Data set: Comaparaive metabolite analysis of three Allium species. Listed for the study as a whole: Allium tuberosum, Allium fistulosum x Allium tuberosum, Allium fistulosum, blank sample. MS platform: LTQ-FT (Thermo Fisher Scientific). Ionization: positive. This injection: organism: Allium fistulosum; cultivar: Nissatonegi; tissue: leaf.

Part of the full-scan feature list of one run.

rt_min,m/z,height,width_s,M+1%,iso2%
27.05,1120.727,2.0e4,60,-,-
27.05,215.848,1.8e4,20,-,-
27.05,215.850,1.5e4,21,-,-
27.08,282.102,4.4e4,9,21,-
27.08,419.441,2.0e4,16,-,-
27.14,224.012,7.9e4,21,-,-
27.14,223.064,3.1e4,23,-,-
27.14,516.084,1.6e4,9,-,-
27.17,486.085,4.8e4,10,-,-
27.20,499.058,2.9e4,23,-,-
27.23,236.164,1.1e4,11,-,-
27.32,223.064,3.7e4,37,-,-
27.32,243.071,2.7e4,14,-,-
27.32,269.809,1.9e4,13,-,-
27.32,818.913,1.6e4,51,-,-
27.32,381.018,1.1e4,24,-,-
27.35,810.875,4.2e4,709,-,-
27.35,539.623,2.7e4,68,-,-
27.35,227.983,2.5e4,48,-,-
27.35,559.254,1.8e4,9,-,-
27.35,267.236,1.2e4,15,-,-
27.38,301.042,4.3e4,8,-,-
27.41,893.344,3.8e4,8,-,-
27.41,359.743,1.6e4,15,-,-
27.45,224.012,7.9e4,15,-,-
27.45,249.206,2.3e4,13,-,-
27.47,315.094,8.0e4,7,-,-
27.47,810.845,1.4e4,11,-,-
27.47,380.023,1.3e4,32,-,-
27.47,207.159,1.3e4,13,-,-
27.51,142.097,4.5e4,41,-,-
27.54,195.088,1.9e4,45,-,-
27.54,610.259,1.6e4,72,-,-
27.54,308.000,1.6e4,24,-,-
27.57,470.357,1.5e4,24,-,-
27.60,609.310,1.4e4,34,-,-
27.63,558.585,3.5e4,17,-,-
27.63,235.179,2.8e4,28,-,-
27.66,531.030,1.7e4,20,-,-
27.69,1151.284,5.4e4,11,73,-
27.69,611.166,1.3e4,13,-,-
27.75,625.275,1.4e4,19,-,-
27.78,249.206,3.5e4,85,-,-
27.78,264.090,2.1e4,88,-,-
27.78,223.545,1.7e4,21,-,-
27.78,309.997,1.5e4,13,-,-
27.85,224.012,8.0e4,24,-,-
27.85,1181.295,5.9e4,8,-,-
27.85,221.066,3.2e4,11,-,-
27.85,1103.853,2.2e4,43,-,-
27.85,227.983,2.1e4,140,-,-
27.85,207.159,1.8e4,8,-,-
27.88,282.101,7.4e4,36,-,-
27.91,1102.851,6.1e4,36,126,-
27.94,1103.603,5.8e4,38,-,-
27.94,314.138,5.5e4,10,-,-
27.94,810.344,1.7e4,17,-,-
27.94,380.036,1.6e4,97,-,-
27.98,609.241,1.1e4,34,-,-
28.01,362.017,7.8e4,13,-,-
28.01,495.044,4.6e4,9,-,-
28.01,357.039,4.5e4,13,-,-
28.01,199.536,3.3e4,13,-,-
28.01,1102.599,2.7e4,41,-,-
28.01,264.090,1.9e4,17,-,-
28.04,1103.101,7.8e4,36,-,-
28.04,301.042,3.2e4,11,-,-
28.04,514.044,2.6e4,11,-,-
28.04,238.093,2.0e4,9,-,-
28.04,221.063,1.9e4,11,-,-
28.04,283.100,1.4e4,13,-,-
28.07,810.432,4.9e4,21,-,-
28.07,282.103,1.2e4,32,-,-
28.10,381.018,1.1e4,32,-,-
28.13,480.156,1.2e4,20,-,-
28.13,625.276,1.0e4,22,-,-
28.17,282.101,8.0e4,59,-,-
28.20,376.042,4.4e4,464,-,-
28.20,1118.685,1.1e4,13,-,-
28.23,419.441,1.9e4,28,-,-
28.23,269.809,1.8e4,35,-,-
28.26,811.435,2.0e4,138,-,-
28.29,401.039,2.2e4,7,-,-
28.29,382.029,2.0e4,47,-,-
28.32,142.098,2.4e4,5,-,-
28.37,578.311,3.0e4,25,-,-
28.37,378.029,1.7e4,137,-,-
28.40,540.612,5.5e4,173,-,-
28.43,610.261,1.7e4,35,-,-
28.43,224.008,1.1e4,10,-,-
28.46,223.064,4.4e4,30,-,-
28.46,1146.754,1.6e4,17,-,-
28.49,301.042,4.7e4,10,-,-
28.49,829.217,2.9e4,7,-,-
28.49,419.190,2.1e4,23,-,-
28.51,576.099,2.8e4,14,-,-
28.51,503.054,2.8e4,19,-,-
28.51,539.615,2.0e4,23,-,-
28.54,269.813,1.8e4,48,-,-
28.54,198.185,1.7e4,56,-,-
28.57,810.432,4.6e4,16,-,-
28.57,977.233,2.9e4,7,-,-
28.57,480.157,1.4e4,19,-,-
28.57,520.079,1.2e4,7,-,-
28.57,470.357,1.0e4,9,-,-
28.63,376.032,2.3e4,171,-,-
28.63,309.998,2.0e4,9,-,-
28.66,552.079,2.6e4,9,-,-
28.66,215.850,1.7e4,12,-,-
28.69,818.411,2.1e4,12,-,-
28.69,419.441,1.9e4,18,-,-
28.69,241.070,1.7e4,71,-,-
28.69,315.087,1.1e4,25,-,-
28.72,266.232,4.3e4,60,-,-
28.72,609.309,1.4e4,11,-,-
28.75,235.182,3.7e4,5,-,-
28.75,539.624,2.1e4,69,-,-
28.75,554.175,2.0e4,58,-,-
28.75,224.008,1.2e4,11,-,-
28.78,253.038,6.0e4,7,-,-
28.78,269.811,1.9e4,33,-,-
28.81,610.294,3.0e4,104,-,-
28.81,376.028,2.9e4,278,-,-
28.81,380.023,1.7e4,154,-,-
28.84,401.039,5.4e4,18,-,-
28.84,242.074,3.5e4,48,-,-
28.84,495.984,1.6e4,12,-,-
28.87,253.038,7.4e4,9,-,-
28.87,215.849,1.7e4,32,-,-
28.87,298.096,1.7e4,13,-,-
28.87,811.390,1.3e4,19,-,-
28.90,487.211,5.4e4,14,-,-
28.90,861.309,2.1e4,9,-,-
28.90,535.051,1.7e4,20,-,-
28.93,531.030,2.2e4,20,-,-
28.96,195.087,1.6e4,18,-,-
28.99,142.098,3.2e4,13,-,-
28.99,470.357,1.8e4,37,-,-
29.12,810.374,5.4e4,628,-,-
29.12,391.284,2.0e4,77,-,-
29.12,223.552,1.1e4,16,-,-
29.15,142.097,5.1e4,52,-,-
29.15,812.416,2.0e4,47,-,-
29.25,264.090,2.7e4,73,-,-
29.25,269.809,1.7e4,33,-,-
29.29,242.074,3.2e4,30,-,-
29.29,610.260,1.6e4,32,-,-
29.29,284.097,1.5e4,74,-,-
29.29,236.164,1.2e4,30,-,-
29.32,269.813,1.7e4,8,-,-
29.35,810.432,4.3e4,24,-,-
29.35,520.080,2.4e4,14,-,-
29.35,697.181,2.2e4,12,-,-
29.39,457.115,5.5e4,8,-,-
29.39,503.054,3.9e4,26,-,-
29.39,463.130,2.5e4,47,-,-
29.39,419.441,1.6e4,10,-,-
29.42,223.063,3.8e4,16,-,-
29.42,382.029,2.0e4,26,-,-
29.42,818.914,2.0e4,16,-,-
29.42,242.078,1.9e4,24,-,-
29.48,558.585,3.6e4,33,-,-
29.48,541.280,2.9e4,35,-,-
29.48,419.191,2.6e4,22,-,-
29.48,415.018,1.5e4,20,-,-
29.48,811.389,1.5e4,16,-,-
29.48,810.344,1.2e4,14,118,-
29.61,142.097,3.5e4,26,-,-
29.61,249.206,3.4e4,71,-,-
29.61,195.088,1.9e4,61,-,-
29.65,611.168,1.9e4,114,-,-
29.65,242.077,1.5e4,28,-,-
29.68,266.232,4.4e4,8,-,-
29.71,243.071,3.8e4,114,-,-
29.71,696.069,3.2e4,30,-,-
29.71,463.130,2.8e4,22,-,-
29.71,142.098,2.6e4,8,-,-
29.71,578.310,2.6e4,12,-,-
29.71,269.814,1.9e4,10,-,-
29.71,609.240,1.2e4,16,-,-
29.75,223.064,4.6e4,6,-,-
29.75,609.068,1.7e4,18,-,-
29.78,640.043,1.3e4,8,-,-
29.81,474.142,6.2e4,10,-,-
29.81,223.064,4.3e4,53,-,-
29.85,266.232,3.7e4,34,-,-
29.85,640.097,2.3e4,24,-,-
29.85,382.028,2.2e4,12,-,-
29.88,539.624,2.2e4,30,-,-
29.91,539.616,2.2e4,41,-,-
29.94,242.074,3.6e4,10,-,-
29.94,347.085,3.1e4,106,-,-
29.94,463.130,2.9e4,14,-,-
29.94,480.157,2.0e4,127,-,-
29.94,215.851,1.9e4,14,-,-
29.98,391.284,2.1e4,31,-,-
29.98,269.813,1.9e4,22,-,-
29.98,382.029,1.8e4,26,-,-
29.98,503.054,1.7e4,10,-,-
30.01,142.097,3.8e4,30,-,-
